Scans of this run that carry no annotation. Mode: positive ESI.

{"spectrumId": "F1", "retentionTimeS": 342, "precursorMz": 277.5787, "x": [268.031, 266.068, 261.201, 259.040, 257.178, 257.069, 256.000, 245.109, 229.089, 223.001, 217.118, 205.095, 191.088, 167.037, 157.082, 149.018, 138.890, 127.043], "height": [522, 367, 500, 433, 711, 556, 489, 900, 1000, 333, 400, 411, 667, 544, 411, 467, 267, 478]}

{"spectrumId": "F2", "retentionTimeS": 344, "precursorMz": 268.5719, "x": [266.066, 259.027, 258.068, 257.072, 256.009, 251.063, 250.168, 244.926, 243.745, 229.171, 229.084, 227.153, 227.036, 224.971, 212.207, 203.053, 145.012, 95.081], "height": [1000, 431, 510, 471, 265, 676, 579, 265, 265, 461, 471, 422, 314, 529, 382, 294, 579, 392]}

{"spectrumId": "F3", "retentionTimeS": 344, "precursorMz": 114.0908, "x": [114.091, 114.023, 113.073], "height": [1000, 196, 228]}

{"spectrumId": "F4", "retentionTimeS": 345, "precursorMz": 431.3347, "x": [399.213, 393.147, 387.221, 386.115, 337.152, 262.130, 258.160, 233.197, 230.087, 228.164, 227.195, 227.162, 226.961, 203.013, 186.135, 155.008, 151.042, 114.061], "height": [192, 126, 173, 156, 122, 109, 119, 105, 107, 350, 182, 1000, 119, 131, 173, 126, 122, 148]}

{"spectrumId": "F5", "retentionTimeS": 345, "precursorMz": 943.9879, "x": [943.988, 941.398, 898.917, 789.695, 765.916, 736.759, 650.977, 577.289, 575.113, 562.101, 524.982, 511.064, 476.976, 359.783, 334.889, 321.136, 227.157, 157.087], "height": [1000, 315, 389, 302, 356, 329, 356, 349, 295, 369, 362, 403, 403, 295, 335, 349, 376, 383]}

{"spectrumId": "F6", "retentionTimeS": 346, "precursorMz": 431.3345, "x": [429.239, 401.142, 372.860, 344.145, 336.258, 320.040, 316.090, 315.811, 307.135, 295.195, 253.217, 245.168, 238.132, 228.163, 227.160, 219.168, 188.030, 121.028], "height": [111, 107, 69, 88, 86, 117, 105, 96, 77, 94, 98, 84, 69, 241, 1000, 174, 107, 117]}

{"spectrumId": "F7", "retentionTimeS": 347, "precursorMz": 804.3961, "x": [804.403, 745.679, 649.659, 577.395, 575.037, 569.312, 552.990, 545.076, 533.057, 517.263, 479.132, 467.300, 386.197, 341.161, 298.205, 165.055, 133.081, 89.057], "height": [1000, 366, 331, 303, 352, 310, 366, 296, 437, 451, 331, 317, 394, 296, 387, 965, 394, 373]}

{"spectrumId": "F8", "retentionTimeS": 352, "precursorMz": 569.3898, "x": [569.385, 559.296, 545.986, 329.047, 301.085, 290.992, 267.029, 236.200, 235.797, 229.090, 200.173, 199.169, 177.112, 165.053, 133.087, 121.026, 102.069, 89.059], "height": [124, 81, 74, 78, 71, 86, 71, 71, 124, 94, 121, 1000, 71, 175, 175, 77, 94, 93]}

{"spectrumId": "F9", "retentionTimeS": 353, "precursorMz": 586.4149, "x": [586.417, 584.272, 573.279, 570.389, 569.390, 533.254, 484.258, 471.745, 349.184, 345.174, 327.099, 302.180, 263.142, 200.171, 199.169, 165.055, 133.085, 79.999], "height": [695, 219, 92, 84, 155, 70, 93, 89, 70, 71, 83, 89, 78, 262, 1000, 157, 181, 72]}

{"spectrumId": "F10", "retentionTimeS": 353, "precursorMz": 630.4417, "x": [630.436, 628.288, 627.336, 614.435, 613.415, 561.531, 461.106, 337.093, 287.219, 285.035, 200.173, 199.168, 199.042, 177.114, 153.130, 135.092, 133.091, 89.058], "height": [646, 120, 120, 110, 98, 98, 96, 108, 93, 93, 218, 1000, 113, 225, 123, 120, 95, 93]}

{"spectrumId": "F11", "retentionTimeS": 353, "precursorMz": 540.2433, "x": [540.246, 524.313, 524.233, 523.223, 498.545, 480.490, 403.198, 367.257, 341.152, 321.059, 298.146, 297.132, 199.170, 166.061, 165.055, 138.148, 133.085, 121.029], "height": [248, 38, 67, 87, 41, 38, 62, 41, 40, 45, 48, 49, 232, 154, 1000, 41, 99, 131]}

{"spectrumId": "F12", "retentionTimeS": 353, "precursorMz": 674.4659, "x": [674.462, 657.461, 635.363, 559.295, 472.230, 471.216, 444.302, 377.376, 359.247, 349.190, 303.046, 274.026, 252.014, 199.169, 187.104, 158.966, 140.071, 132.865], "height": [858, 256, 292, 292, 265, 228, 306, 411, 260, 288, 224, 237, 224, 1000, 288, 279, 375, 288]}

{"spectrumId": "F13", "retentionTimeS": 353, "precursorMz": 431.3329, "x": [373.224, 372.223, 372.031, 371.167, 371.138, 297.234, 271.026, 261.136, 229.165, 228.164, 228.125, 227.161, 208.956, 172.991, 119.042, 117.014, 103.049, 98.981], "height": [63, 72, 92, 155, 98, 105, 84, 99, 105, 380, 63, 1000, 86, 108, 84, 108, 75, 161]}

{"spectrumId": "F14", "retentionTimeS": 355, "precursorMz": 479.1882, "x": [477.271, 477.179, 443.330, 371.161, 341.892, 303.151, 289.072, 261.143, 243.130, 218.086, 209.065, 181.960, 176.113, 166.055, 165.080, 165.054, 157.087, 121.032], "height": [174, 229, 193, 187, 151, 161, 171, 184, 226, 236, 177, 154, 174, 184, 200, 1000, 164, 177]}

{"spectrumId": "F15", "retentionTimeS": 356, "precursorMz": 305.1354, "x": [305.134, 303.300, 303.231, 289.130, 287.192, 279.097, 271.246, 200.168, 193.989, 185.113, 164.029, 148.987, 117.087, 113.062, 112.997, 111.114, 93.058, 91.057], "height": [1000, 305, 248, 190, 405, 186, 200, 205, 257, 505, 248, 209, 257, 338, 252, 195, 295, 219]}

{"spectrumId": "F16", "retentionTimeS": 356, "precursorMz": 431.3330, "x": [401.950, 371.174, 359.119, 331.221, 324.135, 313.199, 306.153, 302.159, 261.139, 243.003, 229.083, 227.162, 196.974, 165.056, 157.099, 133.066, 131.075, 80.947], "height": [140, 115, 97, 110, 106, 99, 120, 94, 145, 120, 149, 1000, 131, 94, 140, 184, 138, 138]}

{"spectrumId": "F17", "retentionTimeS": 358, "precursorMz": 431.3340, "x": [427.148, 387.218, 377.206, 371.163, 369.065, 354.957, 334.017, 331.037, 327.102, 319.222, 317.067, 228.165, 227.159, 216.919, 211.004, 193.071, 185.154, 104.046], "height": [203, 236, 215, 291, 232, 219, 224, 228, 194, 211, 228, 409, 1000, 249, 219, 342, 240, 236]}

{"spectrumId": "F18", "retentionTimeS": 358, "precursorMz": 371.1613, "x": [371.163, 369.386, 369.294, 369.252, 349.752, 347.206, 316.094, 314.858, 303.176, 279.144, 268.262, 251.165, 249.075, 227.153, 225.150, 169.035, 168.038, 151.012], "height": [1000, 179, 161, 179, 165, 223, 156, 89, 254, 268, 196, 353, 89, 183, 183, 263, 362, 192]}

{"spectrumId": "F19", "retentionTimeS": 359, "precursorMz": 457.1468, "x": [455.349, 419.153, 416.167, 371.180, 338.127, 337.134, 325.225, 314.195, 287.995, 279.699, 273.013, 258.049, 252.190, 250.070, 227.163, 217.102, 201.046, 89.059], "height": [313, 264, 264, 344, 301, 393, 350, 294, 399, 386, 374, 264, 288, 288, 675, 1000, 258, 374]}

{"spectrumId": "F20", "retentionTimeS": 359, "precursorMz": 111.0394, "x": [108.516, 107.516, 102.035, 99.532, 98.511], "height": [1000, 98, 664, 599, 517]}

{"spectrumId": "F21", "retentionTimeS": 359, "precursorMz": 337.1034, "x": [331.214, 321.076, 319.290, 316.129, 315.123, 311.944, 303.082, 297.111, 297.070, 297.029, 272.915, 261.133, 248.128, 224.149, 223.052, 151.098, 121.024], "height": [686, 728, 643, 229, 543, 386, 614, 857, 400, 528, 286, 614, 571, 986, 743, 1000, 772]}

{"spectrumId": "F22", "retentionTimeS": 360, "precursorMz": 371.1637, "x": [371.161, 369.336, 369.192, 355.077, 354.231, 321.058, 313.241, 303.058, 299.256, 278.102, 268.265, 227.153, 219.132, 177.104, 170.023, 168.035, 152.119, 151.009], "height": [1000, 268, 331, 359, 275, 310, 338, 437, 345, 345, 479, 352, 387, 359, 303, 570, 310, 366]}

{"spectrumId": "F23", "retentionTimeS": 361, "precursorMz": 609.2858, "x": [609.290, 607.332, 587.339, 585.322, 582.565, 505.243, 471.197, 454.937, 359.040, 351.073, 340.211, 328.102, 300.120, 285.161, 277.095, 273.013, 261.146, 91.051], "height": [1000, 379, 303, 424, 470, 303, 303, 576, 394, 447, 621, 417, 455, 288, 371, 303, 364, 303]}

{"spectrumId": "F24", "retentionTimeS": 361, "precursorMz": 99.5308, "x": [97.047, 97.031, 88.022, 87.013, 79.018], "height": [200, 575, 1000, 183, 508]}

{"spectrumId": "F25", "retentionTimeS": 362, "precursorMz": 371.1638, "x": [371.166, 355.282, 355.206, 333.214, 321.076, 313.206, 312.176, 311.112, 303.062, 299.256, 245.109, 233.018, 218.967, 218.045, 202.020, 168.037, 151.010, 125.030], "height": [1000, 268, 273, 182, 168, 245, 164, 273, 250, 200, 227, 236, 214, 159, 164, 459, 282, 236]}

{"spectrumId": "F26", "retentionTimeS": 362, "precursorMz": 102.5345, "x": [90.017, 88.023, 79.018], "height": [209, 1000, 661]}

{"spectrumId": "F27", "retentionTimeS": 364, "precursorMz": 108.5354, "x": [100.042, 99.001, 87.002], "height": [509, 873, 1000]}

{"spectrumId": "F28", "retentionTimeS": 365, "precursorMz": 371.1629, "x": [371.162, 355.047, 346.096, 333.196, 331.211, 321.069, 319.994, 311.074, 306.992, 303.065, 297.091, 293.115, 287.146, 285.041, 227.165, 187.023, 168.035, 111.047], "height": [1000, 237, 302, 237, 213, 231, 349, 272, 207, 260, 284, 243, 225, 260, 337, 290, 254, 343]}

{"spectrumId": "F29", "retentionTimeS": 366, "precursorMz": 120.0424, "x": [109.020, 99.981, 93.068, 88.021, 84.960], "height": [592, 452, 322, 531, 1000]}

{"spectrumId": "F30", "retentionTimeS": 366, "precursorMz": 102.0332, "x": [97.030, 88.022, 79.915, 79.019], "height": [911, 1000, 54, 272]}

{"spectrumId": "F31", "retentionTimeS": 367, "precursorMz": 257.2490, "x": [257.246, 253.018, 245.106, 240.235, 237.237, 236.109, 235.940, 231.101, 220.028, 183.029, 164.921, 132.987, 123.077, 111.078, 98.066, 89.063], "height": [1000, 288, 352, 480, 280, 568, 296, 616, 456, 320, 328, 336, 336, 392, 232, 616]}

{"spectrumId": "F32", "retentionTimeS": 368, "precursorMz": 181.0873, "x": [162.067, 162.006, 147.085, 141.958, 140.042, 139.040, 100.112], "height": [421, 294, 286, 508, 516, 1000, 516]}

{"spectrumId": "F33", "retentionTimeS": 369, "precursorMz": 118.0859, "x": [118.086, 100.464], "height": [1000, 76]}

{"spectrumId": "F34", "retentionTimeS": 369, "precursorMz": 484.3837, "x": [484.390, 467.355, 419.235, 401.947, 400.991, 314.992, 299.064, 297.111, 281.177, 280.231, 279.154, 261.140, 254.123, 225.147, 221.138, 218.959, 177.107, 133.086], "height": [780, 1000, 537, 439, 423, 512, 480, 561, 602, 569, 471, 439, 488, 431, 512, 447, 512, 545]}

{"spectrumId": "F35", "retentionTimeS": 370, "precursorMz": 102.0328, "x": [100.008, 99.871, 97.096, 97.027, 88.024, 87.973, 87.954, 87.891, 84.958, 83.046, 79.017], "height": [303, 59, 59, 122, 1000, 193, 83, 43, 240, 213, 201]}

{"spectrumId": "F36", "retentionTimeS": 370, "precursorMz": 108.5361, "x": [108.539, 98.622, 98.576, 98.529, 98.511, 89.504, 87.576, 86.504, 86.009], "height": [603, 95, 413, 659, 1000, 580, 167, 484, 563]}

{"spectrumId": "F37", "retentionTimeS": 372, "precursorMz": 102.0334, "x": [100.028, 91.913, 88.021, 79.078, 79.020], "height": [71, 57, 1000, 106, 461]}

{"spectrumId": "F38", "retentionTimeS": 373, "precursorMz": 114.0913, "x": [114.090, 113.874, 113.069], "height": [1000, 296, 177]}

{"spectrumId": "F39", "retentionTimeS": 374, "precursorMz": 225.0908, "x": [223.072, 215.075, 214.084, 214.015, 213.066, 212.086, 211.083, 205.998, 203.077, 202.075, 202.012, 201.052, 199.005, 195.133, 187.053, 169.036, 135.044, 107.055], "height": [150, 211, 165, 170, 219, 206, 624, 170, 170, 1000, 162, 144, 147, 170, 155, 152, 330, 191]}

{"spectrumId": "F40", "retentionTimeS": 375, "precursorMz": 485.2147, "x": [485.217, 404.150, 403.144, 387.135, 385.131, 367.120, 366.079, 360.160, 349.109, 348.147, 341.140, 340.148, 339.143, 332.134, 261.127, 222.790, 161.093, 135.044], "height": [1000, 146, 604, 94, 544, 142, 109, 100, 144, 99, 87, 175, 866, 88, 90, 84, 151, 252]}

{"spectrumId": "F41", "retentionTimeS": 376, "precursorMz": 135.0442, "x": [135.043, 125.059, 117.091, 97.987, 96.019, 94.066, 83.063], "height": [1000, 188, 78, 120, 89, 74, 103]}

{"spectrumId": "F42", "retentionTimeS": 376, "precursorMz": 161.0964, "x": [161.097, 143.994, 140.080, 125.981, 105.070, 84.958], "height": [1000, 132, 177, 113, 161, 172]}

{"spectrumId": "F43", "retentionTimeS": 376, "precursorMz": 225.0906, "x": [214.085, 212.076, 211.083, 209.155, 206.055, 202.074, 200.996, 194.050, 182.091, 171.040, 162.003, 159.973, 153.961, 148.960, 141.962, 136.048, 134.018, 90.976], "height": [380, 494, 367, 361, 385, 1000, 325, 392, 337, 355, 313, 500, 337, 404, 639, 313, 404, 458]}

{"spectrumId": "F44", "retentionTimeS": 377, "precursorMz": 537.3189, "x": [457.949, 443.502, 391.950, 351.164, 340.860, 336.160, 334.150, 333.146, 332.137, 323.166, 297.162, 295.284, 227.162, 227.132, 175.083, 135.051, 133.087, 124.074], "height": [103, 102, 116, 100, 94, 114, 191, 1000, 94, 158, 140, 109, 93, 113, 134, 105, 107, 123]}

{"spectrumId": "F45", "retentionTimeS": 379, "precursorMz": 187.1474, "x": [187.147, 164.989, 147.993, 145.117, 136.968, 86.061], "height": [1000, 411, 247, 311, 316, 226]}

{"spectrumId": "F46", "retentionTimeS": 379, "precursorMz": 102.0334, "x": [97.028, 91.029, 89.108, 88.023, 84.959, 79.014], "height": [663, 562, 382, 809, 618, 1000]}

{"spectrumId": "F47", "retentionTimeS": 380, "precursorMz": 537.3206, "x": [503.172, 499.363, 459.051, 378.099, 368.199, 364.208, 352.012, 335.167, 334.148, 333.146, 315.020, 296.197, 283.261, 251.172, 235.211, 227.201, 95.050, 85.099], "height": [176, 237, 159, 156, 186, 203, 210, 186, 180, 1000, 217, 227, 166, 173, 183, 163, 295, 200]}

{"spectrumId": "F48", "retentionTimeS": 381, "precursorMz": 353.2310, "x": [353.233, 351.714, 331.044, 321.051, 313.294, 313.216, 309.939, 279.147, 245.153, 239.136, 216.925, 213.147, 211.935, 198.042, 147.088, 135.086, 131.086, 117.089], "height": [1000, 95, 184, 126, 184, 136, 119, 139, 133, 163, 146, 167, 180, 259, 156, 150, 167, 139]}

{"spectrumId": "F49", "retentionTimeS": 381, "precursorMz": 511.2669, "x": [477.223, 434.174, 364.071, 324.089, 308.093, 307.166, 307.094, 275.149, 255.230, 251.065, 249.149, 228.164, 219.153, 199.173, 188.104, 140.071, 133.087, 89.061], "height": [270, 293, 214, 256, 321, 484, 1000, 228, 372, 209, 233, 521, 233, 223, 256, 200, 316, 260]}

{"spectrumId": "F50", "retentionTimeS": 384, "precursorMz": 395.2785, "x": [395.273, 355.156, 351.244, 347.180, 333.058, 328.020, 318.690, 312.172, 309.131, 261.143, 255.980, 140.987, 118.089, 103.077], "height": [1000, 179, 158, 174, 130, 158, 196, 386, 277, 250, 342, 304, 380, 348]}

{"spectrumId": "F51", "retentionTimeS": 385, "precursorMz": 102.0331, "x": [88.024, 84.079, 79.018], "height": [621, 453, 1000]}

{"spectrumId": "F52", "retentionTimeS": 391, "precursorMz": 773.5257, "x": [773.525, 753.233, 708.453, 707.451, 503.257, 409.170, 387.445, 359.270, 353.214, 267.152, 237.136, 228.201, 227.200, 199.126, 178.161, 144.078, 133.085, 117.098], "height": [284, 102, 188, 228, 97, 81, 116, 83, 81, 88, 86, 121, 1000, 98, 85, 85, 160, 79]}

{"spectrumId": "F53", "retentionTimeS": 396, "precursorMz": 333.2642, "x": [319.279, 310.054, 299.105, 297.114, 296.207, 285.047, 261.127, 236.105, 229.228, 228.204, 227.200, 177.094, 175.099, 155.023, 151.104, 149.059, 139.051, 122.021], "height": [47, 60, 48, 48, 68, 60, 57, 61, 55, 119, 1000, 45, 69, 75, 77, 76, 67, 97]}

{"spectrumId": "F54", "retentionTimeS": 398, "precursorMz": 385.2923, "x": [385.292, 377.063, 367.177, 363.048, 333.247, 328.910, 319.027, 303.083, 303.053, 282.903, 267.036, 264.986, 253.214, 227.177, 213.972, 195.029, 189.043, 107.084], "height": [1000, 91, 80, 77, 77, 79, 74, 79, 74, 93, 93, 82, 85, 95, 106, 82, 83, 83]}

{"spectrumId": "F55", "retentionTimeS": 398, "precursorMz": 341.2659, "x": [341.264, 324.881, 324.147, 321.129, 318.168, 310.212, 307.264, 299.112, 271.072, 270.049, 253.825, 240.228, 227.162, 216.978, 202.003, 201.078, 188.150, 136.069], "height": [1000, 61, 66, 95, 80, 114, 123, 89, 84, 127, 27, 102, 70, 96, 70, 104, 107, 107]}

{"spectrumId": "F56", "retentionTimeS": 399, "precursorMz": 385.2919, "x": [385.293, 383.125, 369.268, 345.083, 332.011, 324.157, 299.133, 281.141, 277.085, 272.022, 263.151, 230.093, 229.090, 213.089, 199.028, 177.096, 140.064, 133.085], "height": [1000, 193, 323, 193, 260, 182, 271, 214, 292, 234, 286, 229, 219, 281, 286, 203, 250, 260]}

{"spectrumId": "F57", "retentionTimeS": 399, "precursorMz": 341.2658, "x": [341.266, 321.054, 319.018, 318.023, 300.175, 273.056, 263.148, 257.152, 237.194, 237.090, 227.159, 221.088, 216.922, 206.121, 205.086, 198.115, 176.975, 151.012], "height": [1000, 56, 111, 69, 91, 76, 144, 98, 25, 124, 157, 91, 73, 89, 102, 87, 129, 82]}

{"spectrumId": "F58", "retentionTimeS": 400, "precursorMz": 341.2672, "x": [341.267, 339.112, 336.262, 331.221, 319.027, 305.079, 298.119, 282.095, 271.069, 268.907, 240.238, 236.827, 215.000, 203.146, 140.064, 135.079, 107.063, 105.032], "height": [1000, 79, 103, 111, 82, 69, 134, 105, 90, 103, 61, 111, 71, 88, 88, 84, 100, 121]}

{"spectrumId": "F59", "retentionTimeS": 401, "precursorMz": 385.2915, "x": [385.293, 383.321, 376.257, 371.739, 369.189, 358.107, 345.973, 312.186, 267.217, 258.164, 234.069, 227.743, 204.011, 179.110, 174.939, 164.924, 163.121, 163.078], "height": [1000, 89, 96, 91, 124, 135, 85, 115, 144, 131, 105, 111, 113, 146, 91, 109, 109, 96]}

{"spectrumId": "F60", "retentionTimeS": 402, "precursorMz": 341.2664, "x": [341.266, 321.061, 319.016, 318.186, 317.144, 309.054, 302.159, 295.239, 254.098, 224.107, 184.122, 169.163, 163.073, 140.068, 136.081, 90.977], "height": [1000, 99, 33, 95, 73, 108, 31, 104, 90, 104, 31, 88, 95, 112, 68, 88]}

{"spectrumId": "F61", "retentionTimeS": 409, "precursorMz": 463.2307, "x": [463.232, 461.179, 403.095, 397.800, 353.214, 345.206, 344.214, 344.105, 343.211, 271.265, 221.132, 203.007, 199.129, 177.107, 133.085, 129.064, 89.057, 85.099], "height": [745, 61, 67, 69, 58, 101, 417, 98, 1000, 65, 58, 64, 85, 82, 112, 72, 139, 72]}

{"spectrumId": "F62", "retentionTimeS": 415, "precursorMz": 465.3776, "x": [465.379, 451.365, 371.253, 359.078, 301.192, 283.179, 271.262, 261.034, 227.198, 195.126, 188.106, 135.109, 133.087, 124.081, 97.101, 91.072, 89.060, 80.052], "height": [1000, 644, 351, 330, 388, 500, 431, 394, 319, 404, 724, 351, 660, 351, 303, 314, 660, 324]}

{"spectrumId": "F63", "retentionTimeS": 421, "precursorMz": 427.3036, "x": [427.302, 420.779, 420.292, 410.294, 329.188, 318.200, 316.133, 221.141, 177.110, 155.102, 147.064, 141.165, 140.066, 129.059, 127.117, 127.039, 95.083, 85.027], "height": [1000, 66, 73, 114, 82, 65, 57, 93, 70, 82, 72, 64, 130, 82, 89, 67, 67, 57]}

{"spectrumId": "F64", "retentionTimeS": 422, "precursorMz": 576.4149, "x": [576.416, 574.084, 573.470, 518.769, 427.341, 406.720, 393.210, 383.156, 323.842, 311.337, 258.822, 256.244, 242.112, 212.132, 199.132, 168.106, 144.049, 124.096], "height": [1000, 68, 110, 73, 64, 64, 69, 67, 67, 90, 80, 65, 64, 150, 100, 72, 78, 64]}

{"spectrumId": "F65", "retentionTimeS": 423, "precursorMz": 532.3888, "x": [532.387, 522.825, 512.424, 511.141, 510.593, 315.214, 302.159, 283.266, 270.958, 255.234, 243.149, 232.131, 210.110, 178.111, 164.105, 133.083, 111.082, 80.054], "height": [1000, 139, 102, 130, 103, 152, 111, 130, 117, 114, 117, 112, 105, 116, 106, 100, 105, 126]}

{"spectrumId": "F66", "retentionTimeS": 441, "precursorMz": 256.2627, "x": [256.262, 243.146, 239.041, 234.100, 221.038, 219.215, 203.178, 177.038, 175.060, 151.037, 141.981, 133.101, 126.030, 111.118], "height": [1000, 172, 97, 213, 113, 125, 94, 163, 166, 151, 138, 154, 248, 157]}

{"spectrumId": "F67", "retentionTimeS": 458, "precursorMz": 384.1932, "x": [384.193, 382.258, 382.102, 346.110, 339.342, 328.708, 318.108, 275.080, 273.079, 272.069, 247.199, 233.984, 228.972, 228.076, 209.970, 184.860, 124.076, 121.037], "height": [1000, 65, 72, 53, 59, 63, 54, 67, 85, 116, 54, 54, 59, 65, 58, 62, 70, 55]}

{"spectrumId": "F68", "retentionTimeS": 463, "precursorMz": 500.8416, "x": [500.840, 476.759, 476.268, 469.257, 387.973, 337.236, 283.260, 254.142, 251.153, 232.127, 221.144, 201.176, 199.166, 177.115, 171.137, 168.040, 147.028, 133.085], "height": [577, 284, 279, 293, 274, 447, 1000, 260, 361, 361, 322, 269, 765, 293, 630, 322, 418, 428]}

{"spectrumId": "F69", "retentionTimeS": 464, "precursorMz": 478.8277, "x": [478.832, 470.813, 333.185, 333.142, 290.985, 284.264, 283.262, 255.141, 254.142, 239.155, 207.012, 206.898, 199.164, 175.099, 153.101, 110.110, 102.067, 83.084], "height": [458, 443, 473, 664, 420, 656, 1000, 534, 496, 519, 397, 542, 435, 519, 481, 550, 511, 443]}

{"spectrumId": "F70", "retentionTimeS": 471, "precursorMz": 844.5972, "x": [844.604, 835.026, 828.999, 824.649, 790.677, 675.402, 283.265, 227.198, 221.133, 215.160, 200.174, 199.169, 197.156, 172.141, 171.138, 170.817, 147.049, 133.084], "height": [718, 39, 43, 43, 64, 46, 45, 41, 42, 43, 192, 1000, 47, 159, 762, 46, 55, 67]}

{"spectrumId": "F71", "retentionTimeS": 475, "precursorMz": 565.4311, "x": [499.382, 453.256, 451.146, 394.169, 341.313, 323.213, 284.270, 283.265, 221.144, 217.145, 199.123, 181.154, 178.114, 177.110, 151.144, 102.075, 89.071, 89.056], "height": [358, 230, 323, 274, 235, 270, 632, 1000, 270, 260, 368, 397, 274, 235, 284, 333, 235, 289]}

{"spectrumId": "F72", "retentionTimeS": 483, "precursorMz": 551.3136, "x": [551.314, 535.447, 527.996, 515.104, 481.345, 465.433, 388.275, 361.350, 333.143, 311.299, 285.283, 220.173, 219.206, 219.175, 203.141, 163.109, 161.091, 98.060], "height": [1000, 63, 83, 73, 48, 47, 53, 47, 97, 52, 46, 86, 47, 235, 78, 46, 47, 59]}

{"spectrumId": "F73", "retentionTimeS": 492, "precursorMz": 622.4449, "x": [620.405, 614.433, 457.099, 387.273, 386.225, 323.842, 321.229, 312.291, 311.297, 297.284, 284.816, 199.129, 177.107, 173.072, 147.102, 133.087, 107.962, 89.057], "height": [471, 388, 401, 439, 376, 401, 363, 401, 1000, 376, 369, 471, 395, 382, 408, 433, 363, 376]}

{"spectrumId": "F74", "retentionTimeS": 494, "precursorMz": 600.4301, "x": [593.887, 591.914, 578.341, 568.824, 530.445, 506.321, 443.369, 342.882, 321.239, 319.909, 314.002, 313.178, 312.311, 311.296, 298.676, 279.121, 227.198, 221.138], "height": [312, 290, 317, 350, 323, 290, 394, 284, 339, 333, 339, 377, 301, 1000, 426, 306, 273, 273]}

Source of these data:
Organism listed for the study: Homo sapiens
Acquired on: maXis
Preparation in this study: Products extracted in 50:50 ethanol/water, dried, resuspended with internal standards (fluconazole, amitriptyline); UPLC C18 column, maXis Q-TOF, positive ESI, data-dependent MS/MS, m/z 80-2000.
Sample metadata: material: personal beauty product; method: UPLC-Q-TOF maXis positive mode
Data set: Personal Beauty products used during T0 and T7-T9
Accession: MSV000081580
